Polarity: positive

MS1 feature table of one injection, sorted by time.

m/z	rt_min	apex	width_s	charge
688.657	16.96	1.9e1	6	-
629.577	16.96	1.7e1	5	-
226.952	16.96	1.4e1	5	-
145.990	16.97	6.1e0	3	-
650.651	16.98	3.7e1	4	-
646.640	16.98	2.7e1	4	-
588.554	16.98	2.0e1	4	-
103.958	16.98	1.9e1	9	-
312.182	16.98	1.8e1	3	-
682.649	16.98	1.8e1	6	-
626.662	16.98	9.1e0	3	-
376.329	16.99	1.8e1	2	-
678.674	17.00	3.4e1	12	-
175.153	17.00	2.7e1	4	-
697.648	17.00	2.7e1	6	-
670.633	17.00	1.7e1	6	-
619.442	17.00	1.6e1	3	-
105.954	17.01	1.5e1	9	-
112.086	17.01	1.3e1	5	-
631.593	17.02	2.5e1	5	-
665.676	17.02	1.9e1	3	-
732.730	17.02	1.2e1	4	-
590.567	17.03	3.4e1	8	-
526.529	17.03	1.9e1	4	-
525.516	17.03	1.7e1	7	-
523.484	17.03	1.6e1	4	-
496.490	17.03	1.6e1	8	-
393.307	17.04	2.2e1	4	-
547.506	17.04	1.7e1	3	-
521.491	17.04	1.5e1	4	-
466.448	17.04	7.7e0	4	-
550.531	17.05	3.4e1	7	-
564.558	17.05	3.4e1	6	-
494.456	17.05	1.4e1	4	-
644.610	17.06	3.5e1	4	-
563.530	17.06	3.0e1	7	-
399.311	17.06	2.2e1	4	-
452.406	17.06	9.1e0	5	-
605.585	17.06	3.6e1	6	-
536.522	17.06	3.4e1	4	-
564.544	17.06	3.1e1	5	-
692.675	17.06	2.7e1	5	-
597.629	17.06	2.1e1	6	-
610.617	17.07	3.4e1	5	-
537.525	17.07	2.3e1	4	-
727.703	17.07	1.0e1	2	-
147.935	17.07	1.0e1	4	-
633.620	17.08	3.0e1	5	-
579.575	17.08	2.9e1	6	-
617.587	17.08	2.9e1	3	-
690.664	17.08	2.8e1	3	-
686.643	17.08	2.7e1	6	-
615.564	17.08	2.0e1	5	-
129.989	17.08	1.8e1	8	-
685.624	17.08	1.7e1	4	-
149.026	17.08	1.5e1	3	-
495.457	17.08	1.1e1	5	-
182.190	17.09	3.5e1	7	-
651.652	17.09	2.9e1	3	-
624.648	17.09	2.9e1	4	-
586.527	17.09	1.9e1	4	-
559.510	17.09	1.6e1	5	-
551.531	17.10	3.1e1	4	-
602.569	17.10	3.1e1	9	-
665.685	17.10	2.4e1	4	-
560.521	17.10	2.2e1	3	-
665.451	17.10	1.8e1	5	-
750.741	17.10	1.3e1	5	-
147.932	17.10	1.0e1	5	-
576.546	17.11	3.5e1	6	-
672.647	17.11	3.3e1	11	-
567.560	17.11	2.9e1	4	-
747.524	17.11	2.8e1	7	1
643.583	17.11	2.4e1	4	-
689.688	17.11	1.9e1	6	-
170.095	17.11	1.5e1	9	-
149.932	17.11	1.0e1	3	-
550.527	17.12	3.4e1	3	-
678.687	17.12	3.3e1	6	-
640.624	17.12	3.1e1	5	-
103.961	17.12	2.2e1	4	-
546.501	17.12	2.0e1	4	-
573.503	17.12	1.9e1	6	-
656.608	17.12	2.4e1	8	-
731.701	17.12	1.8e1	8	-
641.580	17.12	1.7e1	5	-
766.725	17.12	1.5e1	3	-
484.504	17.12	1.3e1	4	-
536.513	17.13	3.3e1	3	-
549.505	17.13	2.9e1	6	-
680.713	17.13	2.0e1	5	-
575.405	17.13	1.1e1	3	-
528.549	17.14	1.6e1	5	-
713.658	17.14	1.4e1	4	-
649.642	17.15	3.4e1	10	-
588.552	17.15	3.1e1	10	-
684.206	17.15	2.7e1	6	-
642.585	17.15	2.6e1	7	-
563.538	17.15	2.4e1	5	-
555.567	17.15	2.3e1	4	-
112.091	17.15	1.3e1	5	-
149.022	17.15	1.3e1	4	-
712.226	17.15	8.1e0	7	-
541.422	17.15	7.2e0	5	-
619.598	17.16	3.5e1	5	-
659.624	17.16	3.1e1	3	-
657.604	17.16	2.8e1	8	-
671.625	17.16	2.6e1	7	-
103.956	17.16	2.4e1	3	-
413.273	17.17	3.5e1	3	-
721.689	17.17	2.1e1	5	-
587.522	17.17	2.0e1	5	-
553.543	17.17	2.8e1	10	-
520.491	17.17	2.2e1	5	-
226.952	17.17	2.0e1	7	-
754.698	17.17	1.8e1	5	-
616.576	17.18	3.7e1	9	-
677.649	17.18	2.5e1	7	-
703.691	17.18	2.1e1	5	-
698.225	17.18	1.8e1	4	-
490.435	17.18	9.1e0	5	-
770.683	17.18	7.1e0	4	-
626.608	17.19	3.0e1	5	-
629.562	17.19	2.9e1	9	-
487.369	17.19	2.7e1	4	-
567.568	17.19	2.4e1	4	-
543.481	17.19	1.7e1	5	-
105.962	17.19	1.3e1	5	-
661.626	17.20	3.6e1	8	-
103.960	17.20	2.2e1	4	-
525.509	17.20	2.0e1	5	-
136.023	17.20	1.0e1	6	-
504.466	17.20	9.1e0	5	-
647.632	17.21	3.5e1	15	-
722.677	17.21	3.3e1	4	-
627.563	17.21	3.1e1	4	-
226.955	17.21	2.3e1	5	-
611.643	17.21	2.1e1	10	-
546.504	17.21	2.0e1	5	-
588.539	17.22	3.1e1	4	-
540.551	17.22	3.0e1	3	-
537.518	17.22	2.6e1	4	-
571.487	17.22	2.2e1	17	-
539.531	17.22	1.9e1	5	-
147.939	17.22	1.2e1	3	-
673.619	17.23	2.7e1	4	-
587.538	17.23	2.0e1	5	-
413.278	17.23	3.5e1	3	-
623.631	17.23	3.1e1	4	-
551.532	17.23	2.7e1	4	-
549.518	17.23	2.4e1	9	-
619.461	17.23	2.1e1	6	-
129.992	17.23	2.0e1	9	-
508.495	17.23	1.8e1	6	-
519.462	17.23	1.3e1	4	-
149.935	17.23	1.2e1	4	-
657.604	17.24	2.7e1	5	-
124.089	17.24	1.3e1	18	-
519.473	17.24	1.3e1	4	-
259.151	17.24	1.1e1	5	-
635.619	17.25	3.5e1	6	-
355.284	17.25	3.5e1	4	-
624.637	17.25	3.4e1	6	-
217.111	17.25	2.8e1	8	-
598.631	17.25	2.0e1	4	-
758.725	17.25	1.2e1	4	-
617.570	17.26	3.5e1	6	-
588.554	17.26	2.6e1	6	-
112.088	17.26	1.6e1	14	-
147.934	17.26	1.3e1	4	-
102.097	17.26	1.2e1	6	-
500.526	17.26	1.1e1	5	-
538.531	17.27	3.5e1	15	-
524.521	17.27	3.2e1	5	-
600.538	17.27	2.5e1	5	-
573.521	17.27	2.2e1	6	-
441.304	17.27	2.0e1	5	-
468.466	17.27	1.0e1	5	-
567.567	17.28	3.6e1	4	-
581.585	17.28	3.3e1	18	-
602.560	17.28	3.3e1	6	-
512.504	17.28	2.6e1	4	-
526.542	17.28	2.4e1	14	-
671.613	17.28	2.1e1	5	-
579.558	17.28	3.5e1	12	-
505.454	17.28	1.3e1	5	-
408.379	17.28	7.1e0	3	-
552.551	17.29	3.6e1	5	-
561.520	17.29	2.4e1	4	-
585.517	17.29	1.7e1	4	-
533.498	17.29	1.4e1	5	-
726.718	17.29	1.2e1	6	-
563.532	17.30	3.2e1	8	-
413.270	17.30	2.3e1	8	-
535.492	17.30	2.2e1	4	-
105.956	17.30	1.1e1	7	-
676.669	17.31	3.3e1	5	-
562.537	17.31	3.1e1	5	-
688.670	17.31	2.8e1	4	-
509.493	17.31	2.0e1	9	-
